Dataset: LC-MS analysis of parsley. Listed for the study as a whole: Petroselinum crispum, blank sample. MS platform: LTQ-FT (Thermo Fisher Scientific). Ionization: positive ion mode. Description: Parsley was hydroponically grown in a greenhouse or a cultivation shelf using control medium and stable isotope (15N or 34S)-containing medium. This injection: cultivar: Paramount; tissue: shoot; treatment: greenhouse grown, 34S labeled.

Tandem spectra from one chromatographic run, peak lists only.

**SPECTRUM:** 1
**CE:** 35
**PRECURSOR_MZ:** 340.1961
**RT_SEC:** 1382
     Peak       M/Z        RA
        1  123.0015         5
        2  123.8537         7
        3  132.1079       100
        4  147.9643         5
        5  160.9525        15
        6  171.0102        18
        7  175.0048        19
        8  177.0802        17
        9  188.9490        14
       10  194.0057        11
       11  203.8439        11
       12  211.0485         6
       13  213.0590        14
       14  228.1321         7
       15  229.2031        10
       16  235.9845        50
       17  249.1183         5
       18  256.1961         9
       19  259.0424        35
       20  264.0360        15
       21  280.1094         5
       22  280.7867         9
       23  284.2260        32
       24  291.1669         6
       25  293.8270        13
       26  295.2293        14
       27  297.0670         5
       28  303.2688        12
       29  312.2712        35
       30  317.1010        25
       31  321.9929        63
       32  322.8012        41
       33  325.1576        18
       34  325.9200        11
       35  332.4138        15
       36  336.0674         6
$$$$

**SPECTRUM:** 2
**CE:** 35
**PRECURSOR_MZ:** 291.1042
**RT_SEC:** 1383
     Peak       M/Z        RA
        1   93.0736         2
        2  123.9094         3
        3  129.0475       100
        4  144.0767         3
        5  152.9981         7
        6  157.9667         2
        7  172.8892         3
        8  176.9020         5
        9  185.0208        24
       10  203.0655         2
       11  206.1094         4
       12  207.0762         3
       13  224.0273         2
       14  228.8879         6
       15  231.1432        15
       16  231.9530        11
       17  233.0815         4
       18  237.0695         8
       19  245.1622        26
       20  247.1523         9
       21  249.1265         4
       22  255.1322        11
       23  267.7501         5
       24  273.1090        40
       25  274.0188         3
       26  276.9524         3
$$$$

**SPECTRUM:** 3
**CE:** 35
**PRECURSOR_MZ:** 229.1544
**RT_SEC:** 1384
     Peak       M/Z        RA
        1   69.9044        19
        2  113.8719         6
        3  124.0274         7
        4  125.9505         4
        5  128.9546         4
        6  142.0704       100
        7  146.9018         6
        8  170.0132        11
        9  183.0126         2
       10  193.0624         3
       11  211.0126        24
$$$$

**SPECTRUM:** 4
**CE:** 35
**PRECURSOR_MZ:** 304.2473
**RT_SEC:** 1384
     Peak       M/Z        RA
        1  123.9718         5
        2  141.8712         4
        3  172.0291        15
        4  182.0700         4
        5  198.9804         5
        6  203.0110         3
        7  215.0907         2
        8  223.1442         4
        9  240.2107         5
       10  241.2205         3
       11  253.8922         2
       12  257.8638         7
       13  259.3120         7
       14  260.0916         2
       15  262.9166        13
       16  268.9788         4
       17  273.9347         4
       18  276.2567         2
       19  280.9160         9
       20  286.2017       100
       21  287.0797        52
       22  294.8202         4
$$$$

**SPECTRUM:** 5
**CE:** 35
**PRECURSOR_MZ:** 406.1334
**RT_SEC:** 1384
     Peak       M/Z        RA
        1  180.1355         9
        2  181.0930        32
        3  226.9675       100
        4  241.2607         2
        5  242.9517         6
        6  244.0652         8
        7  250.1064         8
        8  270.9387         3
        9  277.0992         5
       10  299.9311         4
       11  317.1157         5
       12  322.0963         2
       13  327.0735         2
       14  327.9885         2
       15  346.0746         4
       16  346.7918         3
       17  360.0196        16
       18  361.2281        11
       19  364.7732         2
       20  387.0504         4
       21  388.0484        15
       22  389.2486         4
$$$$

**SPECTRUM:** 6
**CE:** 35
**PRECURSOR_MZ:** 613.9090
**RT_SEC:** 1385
     Peak       M/Z        RA
        1  182.0636         3
        2  254.0633         3
        3  268.2998         7
        4  269.0285         3
        5  271.2512         9
        6  338.0560         5
        7  347.1003         3
        8  355.1475        75
        9  356.1262        30
       10  451.8209         3
       11  466.3654         9
       12  484.1150       100
       13  485.2149        33
       14  515.8373         5
       15  539.9323         3
       16  544.6158         4
       17  595.2584        48
       18  597.0612         5
$$$$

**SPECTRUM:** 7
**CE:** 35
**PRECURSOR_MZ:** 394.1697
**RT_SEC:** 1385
     Peak       M/Z        RA
        1  118.8448         6
        2  137.0637        15
        3  147.0364        34
        4  179.0789        71
        5  197.0186       100
        6  217.0736         3
        7  231.0413         2
        8  263.0451         6
        9  277.0918         2
       10  292.2329         3
       11  293.1947         2
       12  305.3365         5
       13  310.8543        24
       14  322.3063         2
       15  322.9756        10
       16  334.6765         3
       17  347.8464        11
       18  350.1830         4
       19  358.2485         5
       20  364.1255         8
       21  375.6931         3
$$$$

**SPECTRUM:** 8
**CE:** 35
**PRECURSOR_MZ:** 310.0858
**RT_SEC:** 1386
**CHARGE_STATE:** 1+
     Peak       M/Z        RA
        1  129.9525        11
        2  131.0452         3
        3  146.0263         2
        4  163.9696        26
        5  180.9426       100
        6  235.0961        16
        7  244.9996         4
        8  250.8884         5
        9  263.9016         3
       10  271.9548         5
       11  277.9245         7
       12  292.0384        18
       13  293.0164         3
       14  301.1321        16
$$$$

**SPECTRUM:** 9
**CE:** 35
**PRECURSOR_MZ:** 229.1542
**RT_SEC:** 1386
     Peak       M/Z        RA
        1   69.8972        18
        2  114.0263         4
        3  124.0494         6
        4  126.0597         3
        5  128.9739         3
        6  141.9606       100
        7  146.9909         6
        8  169.9888        11
        9  182.9453         2
       10  211.0120        19
$$$$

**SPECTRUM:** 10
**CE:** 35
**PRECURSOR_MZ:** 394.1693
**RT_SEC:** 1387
     Peak       M/Z        RA
        1  119.1257         3
        2  136.9811        18
        3  147.0325        30
        4  148.9851         3
        5  167.1259         4
        6  178.9524        84
        7  180.7866         6
        8  182.0742         2
        9  196.8989       100
       10  231.9347         5
       11  292.0381         2
       12  304.9664         4
       13  310.1576         4
       14  310.9130         7
       15  322.8448         4
       16  347.9142         2
       17  349.3751         8
       18  350.1835         4
       19  358.0439         3
       20  364.0972        19
       21  376.4124         2
$$$$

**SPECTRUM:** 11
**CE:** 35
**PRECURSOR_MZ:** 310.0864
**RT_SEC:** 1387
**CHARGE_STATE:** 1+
     Peak       M/Z        RA
        1  130.0513        11
        2  131.0652         3
        3  146.0183         2
        4  163.9536        24
        5  181.0280       100
        6  235.0766        17
        7  245.0865         5
        8  251.0459         3
        9  264.0673         4
       10  272.1310         3
       11  274.1731         3
       12  278.1352         8
       13  292.0187        13
       14  293.1015         2
       15  301.1318        12
$$$$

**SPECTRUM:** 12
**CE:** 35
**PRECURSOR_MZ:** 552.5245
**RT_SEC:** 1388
     Peak       M/Z        RA
        1  182.2104        65
        2  265.2525        25
        3  277.1075        39
        4  285.8744        34
        5  344.1974        25
        6  360.2216        31
        7  402.9488        47
        8  454.0076        61
        9  472.2726        25
       10  491.9525        30
       11  505.9557        79
       12  533.8487       100
       13  535.0118        41
       14  536.5283        39
$$$$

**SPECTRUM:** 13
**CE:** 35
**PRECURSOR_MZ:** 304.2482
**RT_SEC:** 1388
     Peak       M/Z        RA
        1   96.8974         2
        2   97.9699         2
        3  123.9970         4
        4  142.1333         4
        5  145.9241         3
        6  161.0912         2
        7  165.9523        12
        8  172.0063        14
        9  173.1860         3
       10  195.9224         2
       11  199.2261         6
       12  203.0154         4
       13  214.1640         7
       14  216.1056         7
       15  227.9205         5
       16  229.0295         3
       17  237.0005         4
       18  237.9251         3
       19  244.9846         2
       20  257.7646        15
       21  259.1002         7
       22  262.8851        47
       23  273.0142         4
       24  274.1120        10
       25  275.9663         6
       26  286.1066       100
       27  286.8657        63
       28  295.1909         7
       29  297.9530         3
$$$$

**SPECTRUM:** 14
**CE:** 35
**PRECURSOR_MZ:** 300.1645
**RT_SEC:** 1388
     Peak       M/Z        RA
        1   94.9643         6
        2  100.9628         3
        3  106.9711        27
        4  118.9535         4
        5  120.9909        10
        6  129.8401         4
        7  135.9897        19
        8  137.1381         5
        9  138.0256         4
       10  149.0841         3
       11  155.1335         4
       12  162.9679         4
       13  167.9701         4
       14  182.8622         5
       15  185.0960         4
       16  198.9821        19
       17  201.2031         4
       18  202.0372        36
       19  229.2264         6
       20  238.2101         2
       21  240.9510        12
       22  254.0861         3
       23  255.1162        32
       24  256.2971         5
       25  257.0028         5
       26  258.2036         4
       27  259.2534         6
       28  268.2545        17
       29  269.1772        28
       30  272.2144         6
       31  277.8416         4
       32  282.2227       100
       33  283.1259        91
       34  284.1384        19
       35  286.1003        74
       36  300.1672         3
$$$$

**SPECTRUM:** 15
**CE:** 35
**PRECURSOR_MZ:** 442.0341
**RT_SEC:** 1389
     Peak       M/Z        RA
        1  137.8697         2
        2  157.1900         6
        3  214.9971         4
        4  236.0107         2
        5  259.8853         5
        6  292.1913         4
        7  306.9438         2
        8  308.0719         9
        9  309.0006         7
       10  311.1866         4
       11  313.3771         3
       12  315.2713         4
       13  316.3251         2
       14  322.0523         8
       15  323.9750         2
       16  351.6820         9
       17  364.0752         8
       18  368.0265        10
       19  369.9967       100
       20  375.9488         4
       21  382.8216         4
       22  383.9411         4
       23  395.4463         6
       24  396.3008         6
       25  400.2398        10
       26  406.1828        10
       27  407.2854         4
       28  423.3987        13
       29  424.4109         9
       30  425.0407         4
$$$$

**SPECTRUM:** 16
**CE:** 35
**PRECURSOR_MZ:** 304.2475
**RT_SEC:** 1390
     Peak       M/Z        RA
        1  116.9391         2
        2  124.0283         3
        3  172.0707        14
        4  197.9431         3
        5  218.8530         4
        6  223.0743         6
        7  239.9863         2
        8  243.8790         6
        9  245.0411         2
       10  257.9543        13
       11  262.8781       100
       12  276.1562         6
       13  280.8370        28
       14  286.1439        76
       15  286.9630        49
$$$$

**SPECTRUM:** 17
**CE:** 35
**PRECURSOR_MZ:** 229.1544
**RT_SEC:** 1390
     Peak       M/Z        RA
        1   69.9323        17
        2  114.0549         4
        3  124.0098         7
        4  126.0819         3
        5  129.0021         3
        6  142.0343       100
        7  146.9847         4
        8  170.0012        11
        9  182.9816         2
       10  211.0302        20
$$$$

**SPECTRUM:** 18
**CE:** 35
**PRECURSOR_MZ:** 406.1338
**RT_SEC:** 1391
     Peak       M/Z        RA
        1  125.0802         2
        2  144.8961         8
        3  174.0664         2
        4  180.1579        12
        5  181.0610        38
        6  192.1691         2
        7  212.9311         2
        8  217.2635         3
        9  226.9150       100
       10  244.0546        13
       11  255.1795         4
       12  268.9755         4
       13  273.8361         4
       14  274.8383         3
       15  277.3027        10
       16  279.8361         3
       17  296.0546         3
       18  301.0294         4
       19  310.0809         9
       20  318.2878         3
       21  325.0955         8
       22  327.9394         5
       23  332.0959         2
       24  346.1712         3
       25  361.0522         7
       26  370.9271         2
       27  376.3236         5
       28  379.2291         4
       29  387.6741         7
       30  388.2815        17
       31  389.4331         6
       32  397.2047         7
$$$$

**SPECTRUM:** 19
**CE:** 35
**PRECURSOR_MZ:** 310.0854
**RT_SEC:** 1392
     Peak       M/Z        RA
        1  130.0092         7
        2  131.0052         3
        3  145.9669         2
        4  163.9088        26
        5  180.9508       100
        6  235.0744        16
        7  245.0726         3
        8  250.7379         2
        9  263.8137         3
       10  272.0488         3
       11  274.1396         2
       12  278.0670         8
       13  292.0873        15
       14  293.1117         3
       15  301.0539        10
$$$$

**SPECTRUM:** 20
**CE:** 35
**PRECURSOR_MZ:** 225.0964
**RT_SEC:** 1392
     Peak       M/Z        RA
        1   86.9824         2
        2  104.8947         4
        3  118.9528         7
        4  120.9086         3
        5  137.1103         2
        6  147.0893         4
        7  161.0617         5
        8  179.0723         6
        9  180.9628         2
       10  182.9708         4
       11  184.0204        10
       12  189.0657         5
       13  197.0791         5
       14  201.8063         2
       15  206.9731       100
       16  208.0102         7
       17  209.0583        29
$$$$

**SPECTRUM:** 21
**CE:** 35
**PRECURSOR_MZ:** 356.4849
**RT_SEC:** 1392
     Peak       M/Z        RA
        1  118.0530        11
        2  131.1448        10
        3  149.0435         8
        4  158.0540         5
        5  170.1653         4
        6  176.1446         4
        7  177.0385        16
        8  182.9279         6
        9  187.0287         4
       10  189.0987         4
       11  193.0137         8
       12  195.2295         8
       13  209.0539         6
       14  212.0583        10
       15  225.2153        15
       16  226.8960        27
       17  233.0845         8
       18  240.2532        11
       19  268.1087        16
       20  275.0917        10
       21  278.2897         4
       22  281.2670         3
       23  293.1079        17
       24  294.2773         9
       25  296.7035        30
       26  297.3116         4
       27  302.8899         5
       28  310.1900        25
       29  310.9243        15
       30  313.0283         7
       31  317.8763         5
       32  320.0350         4
       33  328.1014        18
       34  338.2254       100
       35  338.9055        80
       36  340.1841         3
$$$$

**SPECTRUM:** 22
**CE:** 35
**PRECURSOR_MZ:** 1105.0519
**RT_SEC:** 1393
     Peak       M/Z        RA
        1  739.3817       100
$$$$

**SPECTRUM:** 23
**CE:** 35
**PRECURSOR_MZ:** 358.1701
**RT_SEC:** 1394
     Peak       M/Z        RA
        1  129.9850         3
        2  148.1375        14
        3  150.0874         4
        4  160.0320        10
        5  177.9873        79
        6  196.0905       100
        7  294.8782         3
        8  298.1916         6
        9  340.1833        17
$$$$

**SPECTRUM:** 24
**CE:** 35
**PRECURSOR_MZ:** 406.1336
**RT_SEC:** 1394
     Peak       M/Z        RA
        1  155.9801         3
        2  180.0721         6
        3  181.1123        39
        4  182.0158         3
        5  210.1461         4
        6  226.8954       100
        7  231.2010         3
        8  243.9917         6
        9  264.8135         3
       10  272.8898         2
       11  274.2666         3
       12  277.2961         6
       13  278.1995         3
       14  302.3018         4
       15  317.3107         4
       16  330.1653         2
       17  342.9423         2
       18  345.9371         5
       19  360.2701         4
       20  361.3743        11
       21  362.2035         7
       22  365.0980         2
       23  387.8157        13
$$$$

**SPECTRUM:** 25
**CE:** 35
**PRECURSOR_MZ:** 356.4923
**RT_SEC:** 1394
     Peak       M/Z        RA
        1  129.9851         4
        2  132.1457         9
        3  152.1024         3
        4  176.9856         2
        5  186.2163         4
        6  212.7875         2
        7  216.0880         9
        8  218.0448         2
        9  225.0245        12
       10  233.0957         3
       11  235.2605         2
       12  246.8383         2
       13  253.2061         5
       14  260.0614         6
       15  268.0282         2
       16  295.7461         4
       17  315.0511        19
       18  320.8853        15
       19  328.7888         4
       20  331.8566         3
       21  332.9193         6
       22  338.3673       100
       23  339.2649        21
$$$$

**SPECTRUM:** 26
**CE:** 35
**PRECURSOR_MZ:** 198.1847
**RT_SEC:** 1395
     Peak       M/Z        RA
        1   68.9937        38
        2   70.9780        10
        3   71.9087        16
        4   78.9757        25
        5   80.9122        45
        6   82.9197       100
        7   85.0416         8
        8   85.9950        21
        9   92.9272        56
       10   94.9538        47
       11   97.0454        64
       12   99.9501        33
       13  107.0734        57
       14  109.0035        12
       15  110.0823         7
       16  111.0634        26
       17  114.0925        32
       18  121.0643        58
       19  121.9744         3
       20  123.0722         6
       21  123.9036         9
       22  125.0718        21
       23  128.0443        30
       24  135.0630        17
       25  137.0935         4
       26  138.0676         8
       27  139.1045         5
       28  141.9644         7
       29  152.0024        16
       30  156.1567        12
       31  156.9238         3
       32  163.1211        17
       33  168.0843         7
       34  169.9925        15
       35  180.0744        73
       36  181.0845        27
$$$$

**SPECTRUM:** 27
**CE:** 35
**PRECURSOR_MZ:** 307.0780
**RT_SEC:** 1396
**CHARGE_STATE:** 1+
     Peak       M/Z        RA
        1  116.8678         2
        2  127.0975         4
        3  130.0093       100
        4  130.8391         3
        5  147.0393         3
        6  162.0111         5
        7  164.1121        11
        8  165.1102         3
        9  170.0298         8
       10  175.0921         3
       11  179.0372        22
       12  180.0636        13
       13  188.0190        12
       14  220.8116         5
       15  232.9917         6
       16  234.1367         3
       17  243.2627         3
       18  245.0764         7
       19  248.2445         4
       20  262.9146        18
       21  270.7480         4
       22  291.1165        19
       23  301.1569         7
$$$$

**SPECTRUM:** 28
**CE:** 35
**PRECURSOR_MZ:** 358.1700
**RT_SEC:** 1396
     Peak       M/Z        RA
        1  130.0449         3
        2  131.9840         4
        3  147.0642         2
        4  148.1055        10
        5  150.0773         4
        6  159.9598         9
        7  178.0620        67
        8  196.0250       100
        9  228.9621         2
       10  294.9714         7
       11  298.1024         5
       12  339.8296         4
$$$$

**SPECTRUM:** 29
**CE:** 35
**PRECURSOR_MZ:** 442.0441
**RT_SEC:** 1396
     Peak       M/Z        RA
        1  158.9051         9
        2  196.0282        14
        3  204.0562        12
        4  234.1353        10
        5  248.8230         9
        6  261.0670         7
        7  269.1244        22
        8  279.9960         7
        9  304.3661        10
       10  306.9771         9
       11  316.0364        18
       12  326.2281        18
       13  330.2326        12
       14  332.0602         7
       15  353.9523         6
       16  370.0298        73
       17  377.3053        15
       18  396.3918        11
       19  400.9771        11
       20  405.9716        40
       21  423.0900        17
       22  424.0220       100
       23  424.6953        17
       24  425.5057        14
$$$$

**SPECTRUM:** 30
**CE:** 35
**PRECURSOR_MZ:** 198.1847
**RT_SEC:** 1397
     Peak       M/Z        RA
        1   66.9179        16
        2   69.0018        36
        3   71.0533        13
        4   71.9848        14
        5   78.9335        18
        6   80.9848        38
        7   82.0985         5
        8   82.9712       100
        9   83.8880         4
       10   84.9375         9
       11   86.0335        15
       12   92.9609        41
       13   95.0002        46
       14   96.9818        75
       15  100.0339        37
       16  105.1151         3
       17  106.9659        55
       18  111.0320        28
       19  114.0205        36
       20  121.0153        49
       21  123.1012         6
       22  125.0460        17
       23  135.0844        13
       24  137.0217         4
       25  137.9898         5
       26  139.0313         9
       27  139.9716         3
       28  142.0078         9
       29  152.0396        16
       30  154.0402         6
       31  156.0744        18
       32  156.9049         7
       33  163.1278        23
       34  170.0761         6
       35  179.9432        84
       36  181.0407        23
$$$$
